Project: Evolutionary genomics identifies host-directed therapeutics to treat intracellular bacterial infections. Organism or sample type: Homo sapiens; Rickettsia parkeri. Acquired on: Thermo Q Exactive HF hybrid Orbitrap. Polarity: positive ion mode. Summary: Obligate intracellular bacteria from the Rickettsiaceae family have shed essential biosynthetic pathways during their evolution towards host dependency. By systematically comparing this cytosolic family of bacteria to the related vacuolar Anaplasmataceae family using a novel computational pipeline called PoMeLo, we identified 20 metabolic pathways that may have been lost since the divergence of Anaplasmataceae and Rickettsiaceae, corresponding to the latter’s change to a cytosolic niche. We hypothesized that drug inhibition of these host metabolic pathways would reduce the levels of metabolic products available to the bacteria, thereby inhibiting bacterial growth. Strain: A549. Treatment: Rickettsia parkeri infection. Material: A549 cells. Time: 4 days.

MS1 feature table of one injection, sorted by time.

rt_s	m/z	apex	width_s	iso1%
615	877.7258	9.4e6	17	54
615	1024.8308	3.2e6	6	-
615	601.5187	2.4e6	10	47
615	1488.0694	1.2e6	7	-
615	846.2887	1.1e6	4	-
615	1051.9127	2.1e6	6	-
615	928.7782	1.7e6	3	86
615	866.7594	1.4e6	5	-
615	960.7999	2.5e6	11	-
615	752.7120	1.3e6	7	-
615	872.2868	1.1e6	3	-
616	928.8303	6.7e6	17	65
616	848.1521	1.2e6	4	-
616	610.5406	9.4e5	13	-
616	1025.8370	2.8e6	6	-
617	1406.0111	1.8e6	6	106
617	1050.8478	1.4e6	7	81
617	871.2885	1.0e6	3	-
617	523.4722	1.0e6	4	-
617	944.7185	9.6e5	5	-
617	910.7854	9.2e6	17	70
617	301.7917	6.8e6	17	-
617	778.7282	2.8e6	9	-
617	1455.0115	1.3e6	9	53
618	986.8179	1.8e6	6	95
618	1427.9917	1.5e6	7	99
618	230.9498	1.4e6	6	-
618	873.2504	1.1e6	3	-
618	927.7421	5.9e6	7	62
618	978.8477	3.7e6	6	57
618	230.6991	2.2e6	6	-
618	1052.8522	1.3e6	11	60
618	230.9429	1.3e6	7	-
618	230.6918	2.1e6	7	-
618	1434.0364	1.3e6	7	-
618	1352.3728	1.2e6	4	-
618	943.7154	1.1e6	6	-
619	989.8281	2.0e6	9	-
619	852.7465	1.9e6	3	67
619	1032.8955	8.8e6	7	69
619	237.4536	1.1e6	7	-
620	953.7573	4.6e6	7	66
620	779.7317	1.9e6	10	-
620	1454.0078	1.5e6	9	-
620	237.1955	1.4e6	7	39
620	237.2031	1.3e6	7	-
620	1351.3736	1.2e6	4	-
620	1018.8800	9.5e6	7	74
620	1458.0418	4.4e6	7	96
620	963.8174	3.5e6	19	73
620	604.5380	1.7e6	8	-
620	1353.3716	1.1e6	3	78
620	482.4051	1.0e6	6	-
621	1479.0822	2.3e6	6	-
621	1432.0255	1.8e6	6	98
621	1004.8640	1.8e6	7	92
621	990.8379	1.6e6	7	-
621	839.7097	1.3e6	12	-
621	1480.0196	4.2e6	6	-
621	1482.0306	2.1e6	8	-
621	766.5808	9.8e5	10	-
621	237.4466	9.6e5	8	-
622	878.7600	6.8e6	8	78
622	624.6401	1.4e6	13	-
622	1058.9109	1.2e6	9	-
622	804.7440	3.9e6	12	58
622	956.8065	1.1e7	5	70
622	930.7915	4.8e6	5	74
622	1481.0259	3.7e6	8	-
622	904.7768	3.6e6	11	77
622	1460.0487	2.2e6	7	-
622	872.6903	1.7e6	7	-
622	873.6740	1.5e6	12	-
622	666.6872	1.0e6	14	-
623	873.8735	1.4e6	4	-
623	894.7030	1.1e6	15	-
623	954.8464	4.5e6	10	-
623	1044.8957	1.4e6	9	84
624	1501.0839	3.0e6	7	82
625	899.8950	1.0e6	5	-
625	1026.8437	2.4e6	25	-
625	941.8317	1.6e6	11	-
625	878.7252	4.5e6	7	-
625	509.4927	1.8e6	5	-
625	224.9497	1.6e6	10	-
625	939.8578	1.3e6	4	-
625	652.6715	1.0e6	18	-
625	1065.9297	9.1e5	4	-
626	936.8003	9.7e6	15	69
626	919.7144	1.5e6	6	-
626	224.9428	1.5e6	11	-
626	866.7276	1.2e6	8	-
626	488.4056	8.9e5	16	-
626	224.6919	2.3e6	10	26
626	612.5564	1.2e6	13	-
627	903.7417	1.1e7	8	58
627	1008.8946	8.0e6	6	70
627	938.8573	1.6e6	4	-
627	859.7156	1.5e6	6	-
627	972.8850	9.6e5	7	-
627	994.8795	9.3e6	10	-
627	742.6500	2.3e6	4	50
627	865.7255	2.3e6	9	-
627	224.6989	2.1e6	10	-
627	717.6375	1.4e6	4	-
627	990.8849	1.3e6	5	80
627	231.2030	1.3e6	8	-
628	962.8159	5.0e6	15	-
628	964.8697	3.9e6	5	76
628	1463.0666	1.6e6	4	65
628	920.7188	1.1e6	6	-
628	884.7877	9.3e5	2	-
628	1000.8325	1.0e7	9	84
628	929.7569	7.1e6	5	56
628	885.7308	5.2e6	4	56
628	891.7407	1.8e6	6	57
628	911.7441	1.5e6	3	84
628	979.7727	1.1e6	5	-
628	945.7290	9.8e5	5	86
628	995.8832	6.1e6	7	51
628	982.8214	4.8e6	5	64
628	535.5086	4.2e6	6	35
628	1020.8956	3.8e6	21	82
628	828.7457	2.3e6	4	-
628	716.6349	2.0e6	4	-
628	1035.9138	1.8e6	8	-
628	231.1963	1.5e6	10	-
628	609.5242	1.4e6	5	-
628	242.1206	1.3e6	6	-
629	828.7902	3.5e6	5	-
629	867.8208	2.4e6	4	-
629	966.8348	1.4e6	6	-
629	921.8065	1.3e6	5	-
629	857.8278	1.1e6	5	-
629	231.4471	9.3e5	7	-
629	220.1901	9.1e5	6	-
629	369.3517	7.1e6	6	-
629	899.8750	6.1e6	5	59
629	913.8904	5.0e6	4	49
629	1263.1703	2.1e6	3	-
629	909.8034	2.1e6	11	-
629	843.6837	1.4e6	6	-
629	1237.1549	1.1e6	3	78
629	561.5245	1.1e6	5	-
630	827.7102	9.7e6	6	48
630	957.8094	2.9e6	7	-
630	881.8279	2.1e6	4	-
630	984.8281	1.7e6	6	-
630	681.4831	1.3e6	5	-
630	885.8596	1.3e6	4	-
630	1022.9017	1.3e6	5	-
630	1490.0856	1.2e6	4	-
630	350.2546	9.1e5	3	-
631	866.8167	4.3e6	5	-
631	1264.1726	1.9e6	5	-
631	570.5475	1.5e6	4	-
631	956.8064	3.8e6	5	-
631	370.3549	2.1e6	6	-
631	579.5262	1.1e6	3	-
631	523.4721	5.6e6	6	49
631	879.8174	4.9e6	8	69
631	392.2278	4.3e6	59	-
631	865.7966	2.6e6	6	-
631	537.5356	1.9e6	31	-
631	799.7482	1.4e6	4	-
632	905.8354	9.7e6	11	-
632	898.7338	1.8e6	3	-
632	822.3281	1.7e6	3	-
632	841.9048	1.1e6	3	-
632	578.5228	5.5e6	11	-
632	824.7147	1.6e6	4	-
633	822.6638	3.6e6	6	-
633	935.8753	3.5e6	10	-
633	850.1753	3.2e6	10	-
633	869.6993	2.4e6	11	79
633	849.2419	1.7e6	3	-
633	988.8316	1.6e6	15	-
633	838.7757	1.3e6	5	-
633	547.4725	1.3e6	17	-
633	849.3241	2.3e6	4	-
633	1027.8506	1.9e6	14	-
634	664.4573	1.6e6	9	-
634	229.7087	1.4e6	8	-
634	603.5347	7.7e6	11	42
634	875.2732	2.4e6	5	-
634	1060.9264	1.5e6	3	-
635	831.7622	2.7e6	20	-
635	991.8431	1.5e6	6	-
636	855.7278	3.5e6	3	-
636	301.7968	5.8e6	8	-
636	300.1446	2.2e6	12	-
636	850.2166	2.1e6	5	-
636	961.8904	4.0e6	11	-
636	551.5028	3.5e6	9	56
636	830.7594	3.2e6	23	-
636	579.5263	1.7e6	5	-
636	969.8637	1.4e6	3	-
637	1046.9120	2.0e6	13	-
637	847.3490	2.0e6	4	-
637	228.1051	1.5e6	14	-
637	313.2737	1.2e6	3	-
638	931.8510	1.0e7	11	-
638	982.8234	4.1e6	6	-
638	895.7144	2.5e6	12	68
638	848.3507	1.8e6	5	-
638	876.2586	4.1e6	3	51
638	873.2959	2.5e6	7	-
638	610.5403	1.4e6	3	-
639	602.5223	1.5e6	11	-
639	1053.9291	1.3e6	3	-
639	1451.0661	1.4e6	6	-
639	922.8685	1.1e6	5	-
639	304.1754	1.0e6	17	-
639	236.2182	9.3e5	4	-
639	983.8253	3.0e6	5	-
639	810.7555	2.4e6	9	78
639	901.2890	1.7e6	3	-
639	438.3789	1.2e6	13	-
640	1477.0824	1.4e6	6	-
640	986.8470	9.5e5	3	-
640	956.8618	6.9e6	15	61
640	894.7921	5.6e6	6	56
640	225.2032	3.9e6	12	-
640	225.4539	2.6e6	13	-
640	868.7768	2.2e6	6	54
640	1047.9144	1.6e6	16	-
640	929.7594	1.5e6	5	-
640	242.1207	1.0e6	9	-
640	957.8143	9.3e5	3	-
641	938.8163	1.0e7	13	65
641	958.8225	6.7e6	5	-
641	601.5194	3.2e6	9	-
641	1452.0726	1.3e6	6	-
641	339.2895	1.1e6	4	-
641	1475.0685	1.1e6	4	-
641	629.5497	1.0e6	6	-
641	906.7539	4.5e6	5	-
641	225.1960	4.4e6	15	-
641	225.4469	2.7e6	15	-
641	1478.0846	1.6e6	3	-
641	1503.1003	1.2e6	4	-
642	850.8209	2.2e6	7	75
642	879.7956	1.0e6	6	-
642	482.4056	9.7e5	10	-
642	781.7480	7.1e6	8	-
642	981.7889	1.4e6	9	-
642	754.7284	1.3e6	5	-
642	933.8097	7.7e6	7	-
642	922.7348	1.4e6	9	-
642	900.3038	1.2e6	8	-
642	812.7187	1.1e6	9	-
643	959.8254	5.4e6	5	-
643	1034.9116	3.2e6	12	85
643	955.7735	2.4e6	8	57
643	920.8065	1.6e6	11	73
643	341.2435	1.1e6	14	-
643	507.4773	9.9e5	6	-
643	763.7189	9.2e5	5	-
643	878.8465	8.9e5	9	-
643	782.7508	2.5e6	6	-
643	901.3165	1.4e6	3	-
643	666.6873	1.0e6	13	-
644	932.8067	1.1e7	6	-
644	841.7259	1.1e6	8	-
644	865.8414	1.0e6	6	-
644	911.7452	9.9e5	5	-
644	964.8304	5.8e6	12	-
644	301.7872	3.2e6	3	-
644	1060.9263	1.9e6	7	63
644	921.7303	1.8e6	14	-
644	992.8528	1.5e6	9	83
645	1002.8477	1.1e7	14	75
645	880.7799	1.0e7	6	76
645	1028.8633	5.3e6	13	78
645	536.5120	3.3e6	8	-
645	509.4932	2.1e6	7	-
645	969.8616	1.4e6	12	-
645	649.5193	9.4e5	4	-
645	811.7155	1.7e6	8	-
645	563.5039	1.2e6	7	-
645	623.5032	9.1e5	6	-
645	900.6964	2.2e6	3	-
645	789.7334	1.5e6	8	68
646	867.7419	3.2e6	7	52
646	991.8477	2.1e6	11	-
646	535.5087	7.4e6	10	-
646	865.7977	5.5e6	7	25
646	890.8546	4.3e6	8	56
646	876.8364	4.2e6	9	80
646	965.8352	4.0e6	12	-
646	902.8506	3.5e6	6	59
646	983.8819	2.9e6	12	-
646	521.5126	1.2e6	17	-
646	948.7486	9.5e5	9	-
647	561.5243	5.4e6	9	38
647	301.7908	4.1e6	3	-
647	984.8379	3.5e6	6	93
647	916.8707	3.1e6	8	69
647	893.7557	2.6e6	8	59
647	1010.8549	1.5e6	7	88
647	900.7200	1.5e6	3	-
647	837.7319	1.4e6	9	-
647	589.5197	1.3e6	5	-
647	222.1966	1.2e6	9	-
647	931.7728	9.4e6	10	-
647	231.6999	2.9e6	11	28
647	844.7755	1.0e6	8	-
648	990.8452	2.5e6	13	-
648	927.7116	1.1e6	7	-
648	765.5780	3.0e6	18	36
648	947.7449	1.3e6	11	-
648	610.5407	9.7e5	4	-
648	932.7714	5.0e6	6	-
648	231.9508	1.9e6	9	-
648	870.7906	1.5e6	11	61
648	815.7491	1.3e6	7	-
649	926.9260	1.8e6	4	78
649	231.9579	1.2e6	14	-
649	946.8235	1.2e6	5	88
649	424.3631	9.5e5	13	-
649	1080.8932	9.3e5	6	-
649	1022.9108	6.9e6	10	75
649	231.7073	1.9e6	12	33
649	958.7881	1.6e6	6	-
649	627.5347	1.2e6	8	-
650	764.5744	5.1e6	16	-
650	301.7962	3.7e6	5	-
650	238.2039	1.3e6	8	32
650	638.6560	1.2e6	4	-
650	1036.9261	5.9e6	9	80
650	238.4549	1.0e6	8	-
651	966.8869	6.7e6	5	60
651	906.7547	3.6e6	5	-
651	939.7764	1.8e6	6	51
651	1018.9178	1.6e6	6	90
651	589.5554	1.2e6	7	-
651	227.2040	1.1e6	6	-
651	227.4550	9.3e5	5	-
651	887.7464	5.6e6	5	57
651	227.4484	1.2e6	5	-
651	537.5231	5.7e6	5	38
651	1024.9199	2.8e6	10	35
651	923.8210	2.5e6	6	58
651	949.8337	1.7e6	6	-
651	897.8091	1.5e6	8	-
651	933.7738	1.2e6	5	-
651	220.6938	1.2e6	6	-
651	942.8866	9.7e5	5	-
652	992.9012	9.9e6	5	58
652	913.7617	7.6e6	5	62
652	563.5397	6.2e6	5	41
652	957.7879	3.3e6	9	-
652	609.5242	2.7e6	4	50
652	983.8032	2.2e6	4	42
652	1054.8777	1.9e6	13	89
652	770.6811	1.7e6	5	61
652	865.7603	1.5e6	4	72
652	964.8739	1.3e6	3	-
652	1016.8629	9.0e5	6	-
652	1062.9414	2.9e6	5	76
652	227.1973	1.6e6	6	-
652	794.7592	1.6e6	7	-
652	962.8455	1.5e6	7	-
652	938.8542	1.4e6	3	63
652	891.7743	1.4e6	3	-
652	965.8775	1.4e6	3	-
652	1075.9477	1.1e6	2	-
652	919.7715	1.0e6	7	-
652	929.7384	9.2e5	5	-
653	856.7788	8.3e6	6	57
653	1048.9273	3.7e6	6	67
654	908.8529	2.3e6	3	-
654	894.8449	1.5e6	4	-
654	625.5183	1.4e6	4	-
654	612.5561	1.3e6	5	-
655	855.7401	6.6e6	8	-
655	821.7811	2.5e6	6	-
655	877.2519	2.3e6	8	-
655	537.5355	1.9e6	7	-
655	393.2311	1.5e6	8	-
655	550.4913	1.1e6	5	-
656	578.5219	1.1e7	6	-
656	877.9062	6.0e6	4	-
656	552.5067	2.3e6	6	-
656	850.3300	1.4e6	5	-
657	856.7423	2.6e6	8	-
657	877.3341	2.3e6	7	-
657	349.2050	1.3e6	8	-
657	225.7070	7.8e6	9	-
657	225.9578	4.8e6	9	-
657	903.3072	3.2e6	3	-
658	551.5031	5.7e6	6	-
658	902.9004	5.3e6	6	-
658	854.7965	4.2e6	7	-
658	663.4536	3.0e6	10	46
658	579.5270	2.7e6	6	-
658	879.2858	1.7e6	3	-
658	236.7219	1.3e6	7	-
658	902.7334	5.4e6	6	-
658	903.3334	3.1e6	3	-
